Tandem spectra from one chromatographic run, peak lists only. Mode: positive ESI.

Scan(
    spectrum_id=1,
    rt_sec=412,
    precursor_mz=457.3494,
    peakList=[(135.121,47),(140.063,35),(173.127,34),(189.148,38),(207.169,58),(208.171,49),(226.081,40),(229.126,36),(229.160,73),(231.171,40),(233.151,55),(235.202,55),(247.170,59),(265.158,40),(321.220,34),(327.140,44),(419.298,35),(419.338,45),(437.344,49),(438.341,39),(455.345,228),(457.350,1000)]
)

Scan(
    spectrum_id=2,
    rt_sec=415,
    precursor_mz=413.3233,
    peakList=[(121.069,42),(187.005,48),(187.114,37),(199.136,58),(207.213,57),(249.165,67),(253.198,44),(255.183,37),(261.135,65),(275.102,44),(292.213,57),(299.096,51),(309.077,39),(309.233,47),(311.296,36),(317.314,49),(365.787,58),(393.321,46),(397.282,48),(397.337,40),(397.401,43),(413.319,1000)]
)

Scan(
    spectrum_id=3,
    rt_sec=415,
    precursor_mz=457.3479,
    peakList=[(89.054,32),(93.070,39),(171.090,37),(195.142,27),(209.192,29),(220.214,29),(231.139,47),(247.169,30),(249.176,30),(271.087,34),(271.253,47),(354.292,29),(355.226,31),(398.257,27),(404.304,33),(437.265,27),(440.361,27),(442.411,27),(455.276,43),(455.341,165),(455.391,27),(457.349,1000)]
)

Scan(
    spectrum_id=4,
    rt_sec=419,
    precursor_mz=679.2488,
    peakList=[(337.101,720),(338.100,119),(339.112,36),(365.008,21),(365.135,1000),(366.137,249),(367.142,21),(677.385,45),(677.482,275)]
)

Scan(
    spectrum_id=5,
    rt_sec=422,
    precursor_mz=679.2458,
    peakList=[(337.038,51),(337.103,456),(338.105,96),(365.134,1000),(366.079,22),(366.137,183),(367.137,21),(677.385,62),(677.474,391)]
)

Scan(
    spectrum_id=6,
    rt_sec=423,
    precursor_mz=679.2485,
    peakList=[(337.104,515),(338.107,143),(339.106,27),(365.043,29),(365.135,1000),(366.137,246),(367.149,35),(677.383,36),(677.464,159)]
)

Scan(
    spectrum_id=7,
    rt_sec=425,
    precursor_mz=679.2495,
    peakList=[(184.077,23),(333.278,22),(337.104,554),(338.105,124),(339.105,41),(365.134,1000),(366.140,232),(367.145,28),(677.385,25),(677.471,66)]
)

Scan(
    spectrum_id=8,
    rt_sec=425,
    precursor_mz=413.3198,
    peakList=[(81.075,69),(97.062,82),(151.888,52),(156.094,80),(157.101,70),(161.099,124),(184.057,57),(203.134,50),(213.167,73),(215.143,77),(218.141,77),(219.185,69),(241.086,65),(252.194,50),(273.215,50),(275.248,52),(393.272,59),(393.361,64),(397.305,58),(411.237,68),(411.360,584),(413.318,1000)]
)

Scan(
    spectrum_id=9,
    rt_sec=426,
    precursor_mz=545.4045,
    peakList=[(117.092,119),(123.085,41),(175.119,37),(183.146,41),(185.118,37),(202.157,43),(227.126,40),(233.072,54),(233.176,50),(267.117,39),(329.195,36),(337.062,37),(337.106,412),(338.097,51),(361.133,35),(369.186,56),(383.359,48),(465.329,36),(487.347,37),(543.327,35),(543.423,65),(545.404,1000)]
)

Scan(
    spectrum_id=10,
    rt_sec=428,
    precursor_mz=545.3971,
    peakList=[(115.064,150),(117.089,172),(163.077,168),(174.058,82),(175.132,158),(205.039,108),(233.069,108),(233.161,100),(233.181,105),(241.201,82),(293.186,114),(311.194,107),(313.202,102),(337.057,181),(337.099,1000),(338.085,93),(338.139,83),(371.237,122),(407.332,97),(504.295,82),(526.390,113),(545.395,969)]
)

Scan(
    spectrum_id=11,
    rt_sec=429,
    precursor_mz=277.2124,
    peakList=[(97.105,123),(191.086,150),(251.182,140),(277.209,1000)]
)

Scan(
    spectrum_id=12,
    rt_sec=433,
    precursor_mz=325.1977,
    peakList=[(136.972,89),(167.142,106),(182.106,108),(240.197,91),(244.121,65),(248.293,52),(249.162,76),(277.094,95),(281.209,82),(291.277,71),(309.235,28),(311.007,30),(322.205,43),(323.232,106),(325.197,1000)]
)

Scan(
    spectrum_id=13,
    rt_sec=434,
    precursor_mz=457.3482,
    peakList=[(163.132,42),(188.020,43),(191.177,111),(192.183,42),(197.007,71),(198.008,46),(205.160,59),(215.019,74),(221.181,54),(223.063,40),(233.080,41),(233.187,54),(233.229,42),(271.081,54),(327.131,67),(390.303,43),(395.344,41),(411.324,51),(439.307,41),(439.343,68),(455.361,71),(457.349,1000)]
)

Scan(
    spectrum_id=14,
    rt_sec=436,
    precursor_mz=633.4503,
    peakList=[(128.079,46),(163.124,53),(187.120,47),(201.120,48),(247.151,39),(261.105,54),(279.209,36),(295.233,40),(300.262,35),(303.161,42),(337.106,105),(343.209,36),(355.720,42),(365.129,41),(392.283,37),(397.257,48),(415.314,42),(421.177,48),(492.197,35),(631.342,67),(631.418,129),(633.448,1000)]
)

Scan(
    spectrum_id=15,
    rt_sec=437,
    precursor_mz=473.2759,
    peakList=[(113.001,310),(113.022,522),(159.029,304),(169.091,339),(171.117,310),(203.020,571),(231.015,913),(259.083,374),(261.115,307),(287.069,1000),(315.103,441),(315.136,527),(343.141,644),(361.148,316),(371.210,667),(372.206,339),(411.319,612),(417.188,409),(417.226,449),(455.339,319),(471.330,716),(471.358,606)]
)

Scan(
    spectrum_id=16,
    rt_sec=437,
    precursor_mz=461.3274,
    peakList=[(105.077,110),(109.093,92),(113.129,111),(118.081,98),(193.106,138),(217.153,107),(248.206,107),(251.072,103),(267.133,116),(277.245,110),(422.344,107),(423.363,220),(425.327,151),(440.359,154),(441.382,110),(443.313,138),(443.342,123),(446.282,116),(458.371,98),(459.313,234),(459.355,171),(461.326,1000)]
)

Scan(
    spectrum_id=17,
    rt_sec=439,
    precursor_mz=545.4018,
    peakList=[(95.086,63),(163.068,56),(226.135,37),(233.086,35),(240.054,37),(299.180,34),(315.164,40),(317.237,32),(334.234,33),(337.110,167),(338.114,41),(347.190,37),(381.319,42),(442.294,32),(526.363,34),(542.384,42),(542.464,40),(543.217,49),(543.378,34),(543.435,58),(543.477,40),(545.402,1000)]
)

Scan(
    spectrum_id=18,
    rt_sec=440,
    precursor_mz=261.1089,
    peakList=[(107.085,905),(175.150,857),(259.071,1000)]
)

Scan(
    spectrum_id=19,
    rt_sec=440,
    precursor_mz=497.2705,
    peakList=[(117.092,195),(137.095,177),(139.113,177),(150.116,204),(165.090,225),(191.064,189),(261.115,177),(295.206,234),(365.103,408),(365.199,370),(366.192,192),(393.193,385),(430.319,207),(439.220,175),(441.203,396),(455.304,213),(480.403,180),(494.314,180),(495.225,370),(495.262,609),(495.351,201),(497.268,1000)]
)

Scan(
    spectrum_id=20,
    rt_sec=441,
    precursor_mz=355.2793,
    peakList=[(97.052,187),(100.069,105),(118.083,326),(167.185,156),(197.165,150),(213.031,99),(222.031,113),(241.120,181),(265.261,187),(281.143,122),(283.268,150),(299.248,136),(311.323,156),(317.280,133),(321.270,159),(331.291,213),(333.265,127),(335.240,108),(339.270,122),(349.309,164),(350.310,136),(355.279,1000)]
)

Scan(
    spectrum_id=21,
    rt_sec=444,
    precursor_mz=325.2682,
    peakList=[(95.070,51),(95.088,81),(111.078,85),(167.164,46),(198.154,70),(215.021,100),(233.231,51),(241.225,31),(252.174,66),(265.256,72),(269.136,74),(271.241,76),(289.279,47),(292.965,104),(298.195,59),(307.200,34),(307.297,59),(325.271,1000)]
)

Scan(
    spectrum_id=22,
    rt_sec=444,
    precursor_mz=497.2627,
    peakList=[(81.071,75),(95.090,81),(133.097,64),(139.114,110),(147.107,100),(195.141,64),(209.076,71),(241.060,69),(250.205,63),(259.178,66),(261.101,75),(277.219,180),(278.180,70),(295.161,83),(295.224,221),(385.142,85),(386.154,67),(441.217,119),(442.214,106),(495.257,67),(495.338,174),(497.263,1000)]
)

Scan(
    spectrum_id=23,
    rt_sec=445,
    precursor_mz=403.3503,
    peakList=[(90.049,316),(123.123,244),(136.118,267),(163.019,258),(163.062,453),(163.143,209),(171.120,338),(171.135,284),(173.123,227),(207.134,218),(263.107,240),(271.053,222),(277.180,253),(281.186,253),(306.123,267),(312.273,213),(313.306,493),(355.322,204),(384.318,218),(385.337,1000),(386.313,289),(401.249,382)]
)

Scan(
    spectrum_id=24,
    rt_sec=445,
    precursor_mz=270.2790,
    peakList=[(88.079,49),(117.113,46),(135.095,30),(149.125,29),(154.126,49),(160.120,21),(164.149,32),(195.156,18),(200.191,33),(206.204,31),(211.102,45),(211.203,30),(214.129,18),(230.206,41),(252.096,25),(252.223,24),(253.207,21),(270.276,1000)]
)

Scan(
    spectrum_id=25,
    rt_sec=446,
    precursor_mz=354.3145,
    peakList=[(114.062,264),(118.037,132),(133.081,136),(161.132,168),(191.178,360),(222.062,280),(227.188,176),(231.094,172),(239.153,220),(261.112,248),(310.207,172),(319.281,144),(331.278,692),(331.308,216),(332.307,152),(333.304,148),(335.163,236),(335.290,608),(339.256,192),(352.187,164),(352.307,176),(354.310,1000)]
)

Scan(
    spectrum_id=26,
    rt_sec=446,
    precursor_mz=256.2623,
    peakList=[(192.101,74),(219.217,275),(256.265,1000)]
)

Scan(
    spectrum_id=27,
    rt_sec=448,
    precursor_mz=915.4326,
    peakList=[(259.035,73),(315.094,132),(471.163,28),(499.236,39),(527.243,27),(601.139,38),(601.311,1000),(602.317,302),(603.281,38),(603.324,46)]
)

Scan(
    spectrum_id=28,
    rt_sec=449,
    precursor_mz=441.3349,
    peakList=[(111.051,339),(123.118,409),(132.105,222),(133.093,217),(163.068,343),(167.051,243),(173.092,361),(205.192,217),(206.213,265),(219.170,291),(296.235,300),(315.190,222),(354.287,270),(393.304,291),(421.312,287),(422.285,213),(422.353,309),(423.317,1000),(424.330,717),(425.345,335),(438.378,226),(439.323,217)]
)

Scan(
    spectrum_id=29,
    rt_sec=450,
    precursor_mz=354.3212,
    peakList=[(113.028,272),(121.099,354),(153.133,374),(169.128,537),(175.056,306),(189.171,388),(222.058,456),(231.220,368),(276.263,225),(296.274,218),(308.310,435),(312.232,320),(331.165,231),(331.295,1000),(333.216,197),(333.307,435),(335.291,102),(336.297,306),(349.231,252),(349.310,422),(350.287,340),(352.211,368)]
)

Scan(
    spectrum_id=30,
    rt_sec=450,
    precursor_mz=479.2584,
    peakList=[(137.101,41),(245.143,39),(262.989,41),(271.269,39),(279.222,37),(283.247,59),(293.226,41),(309.257,57),(317.191,48),(359.341,50),(367.140,103),(376.946,40),(385.275,41),(413.284,54),(421.291,44),(423.181,145),(424.212,37),(424.319,45),(441.302,41),(463.276,47),(477.336,44),(479.256,1000)]
)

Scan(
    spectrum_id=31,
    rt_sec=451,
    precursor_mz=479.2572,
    peakList=[(127.028,90),(214.074,102),(218.982,93),(233.068,79),(272.075,101),(275.208,123),(297.250,90),(325.290,81),(341.209,78),(359.362,79),(400.350,122),(423.202,215),(425.341,115),(442.345,123),(443.339,157),(445.344,132),(459.361,86),(459.389,115),(477.316,298),(477.360,161),(477.451,153),(479.255,1000)]
)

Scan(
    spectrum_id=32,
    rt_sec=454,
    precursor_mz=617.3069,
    peakList=[(177.026,52),(179.073,33),(216.053,27),(259.021,41),(269.092,23),(269.135,120),(270.142,21),(275.032,102),(301.111,22),(311.213,22),(315.101,139),(331.099,23),(333.098,37),(338.102,23),(349.097,21),(389.169,25),(515.226,21),(561.238,28),(562.253,21),(614.454,25),(615.420,53),(617.305,1000)]
)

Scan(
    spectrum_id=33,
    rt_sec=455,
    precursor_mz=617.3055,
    peakList=[(167.071,31),(179.068,30),(180.071,27),(233.089,23),(259.036,56),(269.117,56),(269.140,144),(270.130,32),(275.028,36),(303.112,27),(315.097,222),(316.090,34),(331.097,40),(333.084,39),(351.139,46),(389.167,62),(390.187,29),(487.175,41),(543.223,34),(561.244,90),(615.418,31),(617.304,1000)]
)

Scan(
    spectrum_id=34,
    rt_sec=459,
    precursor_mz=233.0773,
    peakList=[(232.974,28),(233.029,139),(233.077,1000)]
)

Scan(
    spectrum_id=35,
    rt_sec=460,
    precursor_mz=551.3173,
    peakList=[(101.031,109),(149.062,130),(184.122,109),(203.184,91),(211.141,168),(216.136,105),(221.047,97),(223.043,150),(233.080,95),(234.080,105),(249.002,93),(270.163,97),(277.230,101),(283.031,101),(307.099,91),(327.250,97),(364.182,95),(371.098,164),(464.263,93),(495.219,95),(549.302,101),(551.311,1000)]
)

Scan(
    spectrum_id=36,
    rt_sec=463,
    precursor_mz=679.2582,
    peakList=[(99.088,33),(118.091,31),(143.074,29),(184.068,32),(247.149,34),(255.219,31),(287.150,31),(308.289,39),(309.271,46),(313.264,28),(337.007,31),(337.102,490),(338.106,132),(346.697,27),(365.135,1000),(366.137,396),(367.315,28),(399.298,36),(425.333,48),(461.226,29),(677.414,38),(677.455,65)]
)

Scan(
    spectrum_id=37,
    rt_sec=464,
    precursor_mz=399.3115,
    peakList=[(97.067,1000),(98.065,406),(125.049,284),(144.088,234),(149.112,239),(161.131,244),(181.120,279),(188.222,274),(199.167,279),(220.221,284),(239.241,259),(241.083,244),(253.196,279),(263.279,239),(268.122,264),(283.215,325),(315.283,274),(366.320,360),(380.296,279),(381.331,355),(397.237,234),(397.401,244)]
)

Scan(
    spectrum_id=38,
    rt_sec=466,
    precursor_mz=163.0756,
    peakList=[(105.035,1000),(163.075,602)]
)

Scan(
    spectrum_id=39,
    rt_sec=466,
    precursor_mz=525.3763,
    peakList=[(115.047,81),(117.060,110),(149.046,102),(189.116,92),(201.166,132),(261.119,87),(269.067,94),(295.231,89),(296.131,81),(313.298,81),(353.215,84),(364.353,94),(365.202,82),(379.302,87),(385.254,84),(397.326,94),(522.376,161),(523.241,145),(523.361,1000),(523.420,124),(523.452,87),(525.382,452)]
)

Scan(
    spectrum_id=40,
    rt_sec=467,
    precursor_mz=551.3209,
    peakList=[(207.106,89),(221.131,139),(222.189,110),(225.132,95),(251.109,89),(260.172,73),(261.147,73),(266.090,97),(279.261,86),(282.130,97),(293.219,119),(297.270,95),(309.276,104),(338.103,73),(474.354,132),(501.443,82),(533.434,102),(536.434,89),(549.277,97),(549.350,180),(549.465,112),(551.320,1000)]
)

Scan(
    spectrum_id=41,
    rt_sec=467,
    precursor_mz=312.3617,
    peakList=[(95.072,51),(95.091,68),(114.141,85),(125.134,22),(127.113,89),(143.108,90),(145.089,78),(149.061,189),(153.094,81),(155.109,19),(189.169,17),(190.116,85),(203.074,57),(279.838,25),(293.272,100),(312.363,1000)]
)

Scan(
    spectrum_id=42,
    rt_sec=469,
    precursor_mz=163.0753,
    peakList=[(105.035,371),(163.076,1000)]
)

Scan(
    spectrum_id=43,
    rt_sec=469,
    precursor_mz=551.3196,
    peakList=[(122.095,94),(155.071,111),(195.108,86),(220.164,104),(251.122,129),(252.062,88),(254.140,129),(269.135,107),(283.192,75),(293.212,75),(311.307,130),(339.216,102),(368.203,83),(430.318,84),(449.241,81),(451.273,83),(477.212,75),(478.188,84),(549.088,75),(549.319,154),(549.379,246),(551.314,1000)]
)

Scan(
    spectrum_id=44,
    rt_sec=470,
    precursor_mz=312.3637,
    peakList=[(85.101,83),(149.057,148),(172.001,83),(185.873,119),(219.179,56),(231.217,126),(241.161,83),(271.260,106),(293.182,78),(293.271,174),(310.311,30),(312.360,1000)]
)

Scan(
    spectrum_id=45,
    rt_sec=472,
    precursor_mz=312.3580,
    peakList=[(115.968,141),(125.104,232),(137.120,308),(149.057,1000),(149.127,232),(173.128,66),(175.152,414),(189.110,394),(213.108,252),(215.027,247),(233.236,313),(236.989,197),(240.139,252),(290.691,242),(295.304,242),(310.322,318)]
)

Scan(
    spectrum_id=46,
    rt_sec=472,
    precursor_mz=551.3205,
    peakList=[(83.073,201),(155.102,158),(193.116,178),(196.063,151),(215.165,171),(216.146,208),(261.119,161),(268.203,151),(293.203,195),(310.198,154),(323.240,161),(337.086,181),(338.113,174),(346.327,171),(366.141,161),(378.270,174),(402.215,161),(450.391,154),(465.311,171),(475.387,168),(549.340,645),(549.383,1000)]
)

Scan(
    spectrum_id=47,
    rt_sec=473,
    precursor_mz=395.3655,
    peakList=[(85.102,473),(95.050,536),(95.087,463),(105.072,882),(131.097,800),(133.097,1000),(137.137,536),(145.105,755),(159.082,473),(161.122,591),(171.116,554),(173.092,782),(185.128,672),(199.155,491),(201.159,745),(202.155,473),(213.162,554),(214.162,672),(218.119,573),(255.211,491),(262.237,463),(378.335,664)]
)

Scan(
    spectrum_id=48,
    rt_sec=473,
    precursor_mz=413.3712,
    peakList=[(95.085,80),(147.114,124),(157.102,83),(159.115,323),(161.132,106),(163.144,78),(165.163,92),(173.136,90),(177.128,163),(185.135,81),(199.139,81),(200.149,76),(201.153,126),(215.166,95),(241.195,96),(255.214,112),(274.219,88),(339.321,82),(395.369,445),(396.350,167),(396.383,140),(413.376,1000)]
)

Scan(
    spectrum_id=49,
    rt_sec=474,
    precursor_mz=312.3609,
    peakList=[(105.033,108),(109.100,72),(127.133,51),(138.141,49),(140.127,20),(149.042,23),(159.149,55),(173.091,40),(173.126,35),(179.169,31),(205.188,49),(248.011,68),(253.215,49),(253.256,102),(254.251,53),(265.219,48),(267.187,46),(268.301,44),(271.263,156),(272.271,59),(289.269,51),(312.360,1000)]
)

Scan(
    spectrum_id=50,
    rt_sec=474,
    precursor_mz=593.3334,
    peakList=[(85.065,179),(95.088,177),(111.108,131),(137.102,157),(175.083,116),(201.095,129),(233.229,126),(262.981,119),(263.004,179),(279.242,134),(292.314,151),(293.101,119),(311.126,116),(391.215,146),(463.170,124),(537.253,131),(538.251,202),(573.474,121),(577.488,215),(591.337,278),(591.423,222),(593.332,1000)]
)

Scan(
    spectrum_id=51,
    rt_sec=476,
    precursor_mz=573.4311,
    peakList=[(178.123,60),(187.152,50),(209.005,46),(215.124,49),(231.060,58),(233.084,62),(237.020,58),(255.019,92),(261.104,130),(279.226,48),(337.107,106),(338.113,47),(353.307,54),(360.196,50),(386.227,61),(396.324,47),(409.338,50),(438.298,57),(455.238,46),(563.375,62),(571.488,48),(573.429,1000)]
)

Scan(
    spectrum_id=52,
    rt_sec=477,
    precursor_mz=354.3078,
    peakList=[(99.052,338),(109.100,205),(148.085,246),(151.114,241),(153.109,328),(177.161,313),(196.176,277),(198.130,241),(233.201,210),(247.211,261),(274.203,185),(279.235,333),(286.250,159),(295.290,261),(331.301,523),(331.327,333),(332.275,354),(334.313,133),(335.306,277),(352.227,215),(352.307,149),(354.309,1000)]
)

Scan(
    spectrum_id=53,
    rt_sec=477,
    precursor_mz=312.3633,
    peakList=[(125.089,22),(141.989,58),(149.053,84),(179.162,47),(190.165,47),(200.112,54),(253.229,53),(272.168,58),(275.270,42),(293.218,41),(306.133,43),(310.268,78),(312.362,1000)]
)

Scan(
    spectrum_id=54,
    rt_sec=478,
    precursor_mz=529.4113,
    peakList=[(171.099,73),(173.138,82),(175.150,87),(179.067,65),(189.156,71),(214.132,78),(215.094,61),(231.142,75),(251.046,114),(312.100,92),(320.206,96),(325.129,62),(339.285,83),(371.268,70),(384.290,115),(407.278,66),(409.312,67),(455.364,71),(485.373,58),(512.426,75),(527.442,83),(529.409,1000)]
)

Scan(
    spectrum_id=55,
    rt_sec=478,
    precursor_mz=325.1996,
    peakList=[(109.101,959),(142.998,712),(144.085,247),(149.135,1000),(157.100,548),(237.168,767),(253.160,507),(269.036,698),(283.170,617),(283.256,438),(285.264,575),(289.132,260),(309.270,726),(323.239,548)]
)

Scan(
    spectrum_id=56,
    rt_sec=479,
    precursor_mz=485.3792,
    peakList=[(196.049,57),(211.107,66),(227.054,42),(233.083,45),(301.123,58),(305.291,49),(308.035,45),(318.085,49),(342.264,83),(359.339,46),(361.369,23),(441.277,58),(442.321,37),(447.389,42),(467.381,57),(482.411,43),(482.453,39),(483.332,107),(483.378,38),(483.415,28),(483.462,42),(485.383,1000)]
)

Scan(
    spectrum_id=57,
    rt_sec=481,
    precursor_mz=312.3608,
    peakList=[(99.039,49),(149.058,55),(167.189,55),(187.162,42),(211.192,35),(217.121,51),(235.131,60),(293.273,32),(295.170,91),(295.857,39),(310.309,44),(312.362,1000)]
)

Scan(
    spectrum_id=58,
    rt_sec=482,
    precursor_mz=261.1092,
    peakList=[(260.091,69),(260.138,44),(260.980,32),(261.066,138),(261.108,1000)]
)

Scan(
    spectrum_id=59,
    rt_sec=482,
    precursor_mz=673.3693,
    peakList=[(108.072,518),(115.073,532),(117.090,482),(175.134,1000),(183.126,511),(195.153,475),(227.129,440),(233.171,546),(234.162,475),(277.047,525),(278.074,440),(291.222,695),(325.196,468),(367.168,461),(407.190,674),(408.155,447),(408.202,489),(448.276,461),(458.308,567),(617.298,667),(670.442,596),(671.482,582)]
)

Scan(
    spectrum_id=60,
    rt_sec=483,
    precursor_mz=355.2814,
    peakList=[(132.090,94),(141.127,221),(147.088,195),(171.076,140),(222.056,260),(234.225,146),(258.862,58),(280.238,94),(296.210,114),(331.264,153),(331.309,562),(331.860,84),(332.394,58),(333.309,221),(335.295,81),(338.319,140),(353.303,1000),(353.347,62)]
)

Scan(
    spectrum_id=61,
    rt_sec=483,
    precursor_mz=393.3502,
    peakList=[(83.086,765),(123.121,457),(125.120,430),(133.100,490),(135.127,483),(139.136,503),(139.155,570),(149.014,497),(157.083,524),(159.118,1000),(165.168,564),(187.152,430),(202.171,470),(203.182,430),(222.140,436),(239.192,409),(241.196,477),(245.181,436),(255.188,403),(288.233,423),(391.248,443),(391.400,483)]
)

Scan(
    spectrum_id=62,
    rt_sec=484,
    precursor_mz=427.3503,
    peakList=[(97.067,131),(98.067,153),(105.075,133),(108.089,133),(113.060,108),(134.074,133),(157.093,108),(171.119,102),(185.122,102),(188.159,108),(191.179,141),(197.136,118),(206.180,100),(213.143,104),(241.167,116),(259.242,131),(267.285,133),(392.340,139),(407.378,116),(409.334,199),(411.331,118),(425.340,1000)]
)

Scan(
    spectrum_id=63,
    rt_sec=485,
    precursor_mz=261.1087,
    peakList=[(99.048,144),(207.131,119),(243.153,97),(261.106,1000)]
)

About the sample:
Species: Homo sapiens
Acquired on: maXis
Preparation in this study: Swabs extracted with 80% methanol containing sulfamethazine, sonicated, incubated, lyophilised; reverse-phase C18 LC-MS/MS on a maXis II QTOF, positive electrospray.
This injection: extract: 80% methanol; treatment: decomposition of donor body outdoors; material: skin swab; method: reverse phase C18, positive ESI, maXis II; clinical group: deceased
Dataset: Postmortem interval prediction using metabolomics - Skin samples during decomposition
